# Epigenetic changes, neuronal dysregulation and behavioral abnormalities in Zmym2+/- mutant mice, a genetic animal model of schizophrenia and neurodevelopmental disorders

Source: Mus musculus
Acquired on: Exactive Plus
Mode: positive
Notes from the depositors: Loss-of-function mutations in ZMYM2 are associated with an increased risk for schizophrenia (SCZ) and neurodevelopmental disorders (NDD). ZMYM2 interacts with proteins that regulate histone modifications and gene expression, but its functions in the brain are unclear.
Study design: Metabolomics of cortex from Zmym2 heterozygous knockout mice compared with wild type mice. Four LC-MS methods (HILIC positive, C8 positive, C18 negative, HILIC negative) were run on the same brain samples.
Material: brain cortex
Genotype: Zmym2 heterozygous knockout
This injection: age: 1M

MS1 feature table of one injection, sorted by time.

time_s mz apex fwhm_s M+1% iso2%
572 553.459 2.4e5 14 36 -
572 664.623 2.3e5 4 - -
572 888.646 2.2e5 3 64 -
572 742.574 1.8e5 5 - -
572 914.663 1.4e5 2 - -
572 872.627 1.4e5 2 - -
572 413.266 8.4e4 11 - -
573 758.650 2.0e5 6 - -
573 933.636 1.3e5 3 - -
573 514.410 1.2e5 14 - -
573 528.463 7.4e4 5 - -
573 800.557 4.0e5 3 - -
573 792.671 3.6e5 4 59 16
573 642.566 2.9e5 6 54 -
573 603.534 1.4e5 8 53 -
573 864.266 1.2e5 3 - -
573 269.247 9.4e4 85 - -
573 726.623 8.5e4 3 - -
573 659.502 1.5e5 3 56 -
573 640.514 8.9e4 10 - -
573 929.589 8.7e4 3 - -
573 598.504 8.2e4 14 - -
573 732.553 1.1e5 8 - -
573 383.315 1.1e5 21 - -
573 756.550 1.1e5 4 - -
573 554.442 1.1e5 41 - -
573 400.342 9.5e4 53 - -
573 743.579 9.1e4 5 - -
573 377.268 8.8e4 12 - -
573 416.374 7.9e4 6 - -
573 481.425 7.3e4 3 - -
573 486.379 7.2e4 3 - -
574 801.559 2.1e5 4 - -
574 844.582 1.9e5 4 - -
574 357.300 8.0e4 120 - -
574 823.542 7.6e4 3 - -
574 633.507 2.0e5 7 49 -
574 842.590 1.7e5 5 55 -
574 644.561 1.6e5 3 - -
574 428.373 1.4e5 17 - -
